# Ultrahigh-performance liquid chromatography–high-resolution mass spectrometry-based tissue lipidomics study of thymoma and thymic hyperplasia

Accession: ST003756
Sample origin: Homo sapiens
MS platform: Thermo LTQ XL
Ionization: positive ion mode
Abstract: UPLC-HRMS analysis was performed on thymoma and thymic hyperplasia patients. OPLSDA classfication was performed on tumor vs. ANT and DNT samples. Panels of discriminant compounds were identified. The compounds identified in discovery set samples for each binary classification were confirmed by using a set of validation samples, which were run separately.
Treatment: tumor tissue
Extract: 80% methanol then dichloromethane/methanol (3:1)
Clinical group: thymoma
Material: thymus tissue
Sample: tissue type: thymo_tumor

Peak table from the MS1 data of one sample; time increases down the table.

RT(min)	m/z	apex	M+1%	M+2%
2.72	488.392	1.2e4	26	-
2.74	177.033	1.1e5	-	-
2.74	111.091	6.4e4	-	-
2.76	184.073	1.2e5	-	-
2.76	118.086	1.1e5	-	-
2.76	324.216	2.3e4	-	-
2.76	266.284	2.2e4	12	-
2.76	100.111	2.1e4	-	-
2.76	309.314	1.2e4	20	-
2.80	596.507	2.4e4	23	-
2.86	475.356	3.3e4	20	-
2.86	383.362	1.7e4	14	-
2.89	312.325	3.9e4	12	-
2.91	355.367	3.5e4	13	-
2.93	142.026	2.5e4	-	-
2.93	552.481	1.8e4	31	-
2.97	311.305	3.5e4	14	-
2.97	383.398	3.2e4	19	-
2.99	123.055	5.7e4	-	-
3.02	132.101	1.2e5	-	-
3.02	113.107	8.4e4	-	-
3.04	111.091	6.1e4	-	-
3.06	145.169	6.6e4	-	-
3.08	123.055	5.2e4	-	-
3.08	508.455	1.2e4	24	-
3.10	184.180	1.5e4	-	-
3.10	141.113	1.2e4	-	-
3.14	123.055	5.6e4	-	-
3.16	115.122	6.8e4	-	-
3.18	118.085	1.1e5	-	-
3.18	113.107	8.6e4	-	-
3.18	642.434	6.4e4	29	4
3.18	125.107	2.7e4	-	-
3.21	118.086	1.0e5	-	-
3.23	117.138	3.6e4	-	-
3.29	698.496	1.6e4	42	11
3.33	177.033	1.1e5	-	-
3.33	145.169	6.3e4	-	-
3.33	111.091	6.2e4	-	-
3.40	177.033	1.1e5	-	-
3.40	115.122	6.6e4	5	-
3.40	516.423	1.7e4	29	-
3.40	328.302	1.3e4	17	-
3.42	434.374	2.6e4	20	-
3.48	118.086	1.1e5	-	-
3.56	116.106	2.0e4	-	-
3.58	177.033	1.1e5	-	-
3.58	118.086	1.1e5	-	-
3.58	113.107	8.7e4	-	-
3.58	115.122	6.9e4	-	-
3.58	139.122	2.8e4	4	-
3.58	195.122	1.6e4	-	-
3.60	132.101	1.1e5	-	-
3.60	141.138	1.2e4	-	-
3.71	556.527	2.1e4	26	-
3.75	111.091	6.4e4	-	-
3.77	132.101	1.0e5	-	-
3.77	836.541	3.6e4	42	-
3.84	171.149	4.1e4	-	-
3.84	143.154	1.7e4	-	-
3.88	268.300	9.1e4	17	-
3.88	111.091	6.2e4	-	-
3.88	269.283	2.9e4	10	-
3.88	100.111	2.2e4	-	-
3.94	145.169	6.9e4	-	-
3.94	311.330	3.7e4	13	-
3.96	132.101	1.2e5	-	-
3.96	118.086	1.0e5	-	-
3.98	330.336	2.8e4	-	-
4.02	512.465	1.9e4	25	-
4.05	118.086	1.0e5	-	-
4.07	324.216	3.2e4	-	-
4.07	492.459	1.3e4	20	-
4.09	118.086	9.9e4	-	-
4.11	113.107	7.9e4	-	-
4.11	279.159	6.1e4	-	-
4.13	111.091	5.8e4	-	-
4.15	812.541	3.1e4	-	-
4.17	492.439	8.6e4	18	3
4.17	447.382	2.8e4	-	-
4.17	392.286	1.5e4	-	-
4.20	121.122	7.9e4	-	-
4.20	145.169	6.8e4	-	-
4.20	123.055	5.4e4	-	-
4.20	813.544	1.6e4	22	-
4.20	886.556	1.6e4	49	17
4.22	177.033	1.1e5	-	-
4.22	752.520	1.2e4	51	13
4.24	384.346	3.7e4	-	-
4.24	431.350	3.2e4	17	-
4.24	782.566	1.2e4	40	-
4.26	476.408	5.6e4	18	-
4.26	661.525	2.1e4	29	-
4.28	115.122	6.5e4	-	-
4.28	358.367	2.7e4	-	-
4.30	436.341	9.8e4	20	-
4.30	113.107	8.1e4	-	-
4.30	121.122	7.9e4	-	-
4.30	116.143	3.5e4	-	-
4.30	800.577	1.9e4	42	-
4.31	174.160	8.4e4	-	-
4.31	828.550	1.8e4	50	19
4.39	512.489	2.0e4	-	-
4.39	512.520	1.6e4	34	-
4.39	512.483	1.3e4	36	-
4.41	113.107	8.0e4	-	-
4.44	924.556	2.5e4	48	14
4.46	132.101	1.0e5	-	-
4.46	121.122	8.3e4	-	-
4.46	878.567	5.6e4	48	15
4.46	123.055	5.4e4	-	-
4.50	719.568	7.0e4	34	6
4.51	448.434	1.3e4	23	-
4.55	177.033	1.1e5	-	-
4.55	430.406	1.4e4	-	-
4.57	462.145	8.2e4	18	9
4.57	111.091	5.8e4	-	-
4.57	110.059	1.5e4	-	-
4.57	691.536	1.2e4	37	-
4.59	118.086	1.0e5	-	-
4.59	132.101	9.6e4	-	-
4.62	103.130	1.9e4	-	-
4.64	429.404	9.1e4	-	-
4.66	113.107	7.4e4	-	-
4.66	145.169	6.9e4	4	-
4.66	530.345	1.6e4	-	-
4.68	670.466	6.3e4	31	6
4.70	429.371	1.5e4	33	19
4.72	121.122	7.7e4	-	-
4.72	814.556	2.8e4	46	11
4.72	900.556	2.4e4	51	13
4.72	717.551	1.8e4	36	-
4.77	838.558	1.0e5	40	9
4.77	516.424	3.7e4	24	-
4.79	544.455	7.8e4	20	3
4.81	870.596	1.4e4	45	18
4.84	819.561	1.3e4	40	-
4.86	880.581	3.8e4	49	12
4.88	428.363	2.4e4	15	-
4.90	884.562	1.6e4	49	18
4.92	722.530	1.3e4	50	-
4.95	745.504	1.7e4	29	-
4.95	864.570	1.5e4	49	-
4.97	113.107	7.0e4	-	-
4.99	103.111	2.2e4	-	-
5.01	686.553	2.0e4	35	8
5.02	574.532	3.0e4	40	7
5.06	840.571	2.3e4	48	-
5.06	508.470	1.2e4	30	-
5.08	736.488	1.6e4	43	-
5.10	798.561	2.2e4	55	-
5.10	584.558	1.5e4	38	-
5.13	728.521	1.1e5	27	6
5.13	814.557	4.3e4	37	8
5.13	812.521	4.0e4	39	13
5.13	772.545	1.6e4	49	-
5.15	121.122	9.3e4	-	-
5.22	177.033	9.6e4	-	-
5.22	762.504	3.8e4	47	-
5.23	795.561	2.2e4	48	-
5.23	830.538	2.2e4	66	14
5.23	594.483	2.1e4	33	-
5.23	764.522	1.5e4	32	-
5.25	764.541	2.5e4	33	-
5.28	132.101	1.1e5	-	-
5.32	726.529	9.9e4	38	-
5.34	698.498	8.4e4	34	7
5.34	860.562	2.5e4	59	14
5.34	100.064	1.6e4	-	-
5.34	706.527	1.6e4	-	-
5.35	369.350	3.1e4	-	-
5.35	840.586	1.5e4	51	26
5.35	719.567	1.2e4	-	-
5.37	445.366	4.7e4	24	-
5.37	1153.716	3.8e4	46	19
5.37	926.572	1.3e4	67	-
5.39	734.567	8.6e4	37	9
5.39	174.160	7.5e4	-	-
5.39	742.535	2.7e4	42	10
5.39	880.581	2.5e4	58	23
5.39	730.498	2.1e4	56	-
5.39	816.571	1.8e4	56	-
5.39	890.586	1.3e4	-	-
5.40	102.091	4.1e4	-	-
5.40	324.216	2.7e4	17	-
5.40	752.577	1.9e4	38	-
5.40	780.530	1.7e4	49	-
5.42	826.592	1.3e4	43	-
5.44	672.539	2.2e4	34	-
5.45	752.519	1.2e4	53	-
5.47	250.955	6.6e4	-	-
5.47	694.520	1.4e4	42	-
5.48	196.797	1.9e4	-	-
5.48	536.501	1.5e4	-	-
5.50	806.607	1.1e5	73	-
5.50	806.529	7.7e4	-	-
5.50	838.027	1.3e4	-	-
5.51	806.629	4.6e4	69	21
5.51	806.680	2.9e4	54	-
5.51	807.650	1.9e4	44	-
5.51	806.428	1.7e4	91	-
5.51	807.453	1.7e4	-	-
5.51	1194.322	1.4e4	-	-
5.51	883.528	1.3e4	120	-
5.53	828.547	9.2e4	53	-
5.53	505.758	7.2e4	41	-
5.53	806.619	5.7e4	56	22
5.53	806.487	3.6e4	36	-
5.53	806.459	3.1e4	45	-
5.53	196.794	2.8e4	-	-
5.53	712.489	2.5e4	-	-
5.53	142.026	1.8e4	-	-
5.53	1192.311	1.6e4	135	-
5.53	416.363	1.4e4	-	-
5.53	806.331	1.4e4	222	-
5.53	223.148	1.3e4	-	-
5.53	757.523	1.2e4	-	-
5.54	807.535	7.5e4	24	-
5.54	105.042	4.1e4	-	-
5.54	908.537	3.4e4	103	-
5.54	841.547	3.4e4	91	-
5.54	196.791	3.0e4	-	-
5.54	122.080	2.7e4	-	-
5.54	809.595	2.4e4	-	-
5.54	885.534	2.1e4	133	-
5.54	283.018	1.9e4	-	-
5.54	886.033	1.9e4	79	-
5.54	201.895	1.6e4	-	-
5.54	806.791	1.5e4	51	-
5.54	807.461	1.5e4	-	-
5.54	807.717	1.5e4	-	-
5.54	806.368	1.4e4	178	-
5.54	963.530	1.4e4	-	-
5.54	806.312	1.4e4	-	-
5.54	834.524	1.4e4	82	-
5.54	480.750	1.3e4	-	-
5.54	806.254	1.3e4	136	-
5.54	823.527	1.3e4	117	-
5.54	953.026	1.2e4	-	-
5.56	677.557	8.0e4	36	-
5.56	861.544	7.3e4	118	-
5.56	875.541	6.0e4	98	-
5.56	807.615	4.4e4	29	-
5.56	759.561	4.1e4	-	-
5.56	201.645	3.5e4	-	-
5.56	283.741	2.8e4	-	-
5.56	990.521	2.6e4	52	-
5.56	836.535	2.3e4	85	-
5.56	386.376	2.2e4	26	-
5.56	850.533	2.1e4	107	-
5.56	814.553	1.8e4	64	-
5.56	198.678	1.8e4	-	-
5.56	251.143	1.8e4	-	-
5.56	844.521	1.6e4	64	-
5.56	894.539	1.5e4	61	-
5.56	806.321	1.5e4	90	-
5.56	807.690	1.5e4	-	-
5.56	1056.513	1.4e4	41	-
5.56	422.761	1.4e4	58	-
5.56	806.352	1.4e4	187	-
5.56	827.549	1.3e4	67	-
5.56	428.387	1.3e4	-	-
5.56	794.708	1.3e4	-	-
5.56	806.341	1.2e4	101	-
5.56	1193.822	1.2e4	-	-
5.57	807.548	1.1e5	-	-
5.57	146.165	4.5e4	-	-
5.57	922.534	4.2e4	54	-
5.57	584.558	3.5e4	33	-
5.57	808.605	2.6e4	-	-
5.57	766.535	2.0e4	48	-
5.57	764.556	1.8e4	-	-
5.57	198.681	1.5e4	-	-
5.57	848.047	1.4e4	-	-
5.57	861.028	1.4e4	-	-
5.59	806.640	5.8e4	49	-
5.59	818.564	5.5e4	55	17
5.59	806.510	4.4e4	49	44
5.59	806.445	2.1e4	54	-
5.59	962.526	2.1e4	-	-
5.59	806.720	1.8e4	59	36
5.59	267.982	1.8e4	-	-
5.59	198.675	1.5e4	-	-
5.59	273.493	1.5e4	-	-
5.59	848.535	1.2e4	126	-
5.60	1193.318	2.8e4	44	30
5.60	806.474	2.5e4	-	-
5.60	265.007	1.4e4	-	-
5.62	738.505	9.1e4	37	11
5.62	783.560	4.5e4	-	-
5.62	780.532	3.2e4	-	-
5.62	756.532	2.9e4	-	-
5.62	863.034	1.2e4	-	-
5.63	778.535	1.8e4	51	-
5.63	802.533	1.5e4	40	-
5.65	576.494	1.7e4	-	-
5.66	736.583	2.5e4	44	-
5.66	496.470	1.7e4	-	-
5.68	554.512	4.9e4	29	-
5.68	806.626	2.3e4	-	-
5.68	814.569	1.7e4	-	-
5.68	780.600	1.3e4	47	-
5.70	118.086	1.1e5	3	-
5.70	436.340	4.4e4	23	-
5.70	125.107	1.4e4	-	-
5.70	815.573	1.4e4	-	-
5.70	752.557	1.3e4	-	-
5.71	117.138	2.3e4	-	-
5.71	828.607	1.5e4	55	-
5.71	104.106	1.5e4	-	-
5.71	139.122	1.4e4	-	-
5.73	174.160	7.3e4	-	-
5.73	145.169	6.8e4	-	-
5.73	113.107	6.7e4	-	-
5.73	116.143	2.7e4	-	-
5.73	516.423	1.5e4	-	-
5.73	130.158	1.5e4	-	-
5.73	689.578	1.4e4	44	-
5.73	100.111	1.4e4	-	-
5.73	689.534	1.3e4	-	-
5.74	115.122	5.2e4	-	-
5.74	429.403	4.5e4	-	-
5.74	111.091	4.4e4	-	-
5.74	324.216	2.5e4	17	-
5.74	544.455	1.7e4	-	-
5.74	116.106	1.3e4	-	-
5.76	811.600	1.9e4	-	-
5.76	196.795	1.5e4	-	-
5.78	783.515	1.6e4	-	-
5.81	840.571	3.9e4	42	-
5.81	784.608	2.1e4	-	-
5.81	783.628	2.1e4	29	-
5.81	783.524	2.1e4	-	-
5.81	694.526	1.7e4	-	-
5.81	859.530	1.5e4	-	-
5.81	783.687	1.2e4	-	-
5.82	721.583	4.4e4	40	11
5.82	810.596	3.6e4	-	-
5.82	195.644	2.6e4	14	-
5.82	898.534	2.0e4	65	-
5.82	783.636	1.6e4	-	-
5.82	688.488	1.3e4	44	-
5.82	783.472	1.3e4	-	-
5.82	195.895	1.2e4	-	-
5.82	783.424	1.2e4	-	-
5.84	804.548	4.7e4	47	-
5.84	369.350	4.0e4	22	-
5.84	196.795	2.1e4	-	-
5.85	782.602	1.2e5	-	-
5.85	782.531	8.6e4	49	13
5.85	782.616	4.5e4	51	14
5.85	782.642	4.4e4	38	15
5.85	100.288	4.3e4	-	-
5.85	782.515	4.2e4	44	-
5.85	814.534	3.8e4	50	14
5.85	782.490	3.1e4	38	-
5.85	750.506	2.9e4	34	-
5.85	782.382	2.0e4	90	-
5.85	782.366	1.6e4	105	-
5.85	198.682	1.3e4	-	-
5.85	782.341	1.3e4	172	-
5.87	782.504	4.8e4	38	-
5.87	783.505	2.2e4	-	-
5.87	782.464	2.0e4	-	-
5.87	782.430	1.6e4	92	-
5.87	782.399	1.5e4	-	-
5.87	100.399	1.3e4	-	-
5.87	198.677	1.2e4	-	-
5.88	782.626	4.5e4	-	-
5.90	816.587	7.4e4	45	15
5.90	768.531	1.8e4	-	-
5.90	768.585	1.8e4	-	-
5.90	768.519	1.4e4	-	-
5.91	714.505	3.8e4	41	-
5.93	719.542	6.3e4	20	-
5.93	715.572	2.2e4	49	-
5.93	785.511	1.7e4	26	-
5.93	196.790	1.7e4	-	-
5.95	832.632	1.2e4	46	-
5.98	790.534	6.0e4	46	10
5.99	810.524	2.8e4	-	-
5.99	117.138	1.6e4	-	-
6.01	784.509	3.8e4	-	-
6.01	250.955	1.9e4	-	-
6.03	429.403	4.8e4	18	-
6.03	171.149	3.2e4	-	-
6.03	652.446	1.9e4	62	-
6.04	274.274	2.2e4	19	-
6.06	740.557	4.0e4	42	11
6.06	928.587	3.1e4	50	-
6.06	738.505	2.7e4	46	-
6.06	436.340	2.7e4	-	-
6.06	1040.669	2.4e4	49	28
6.06	811.527	1.4e4	-	-
6.07	177.033	9.1e4	-	-
6.07	145.169	5.2e4	-	-
6.07	788.540	3.0e4	41	-
6.07	816.571	1.2e4	39	-
6.11	822.597	6.8e4	44	10
6.11	756.583	1.8e4	44	-
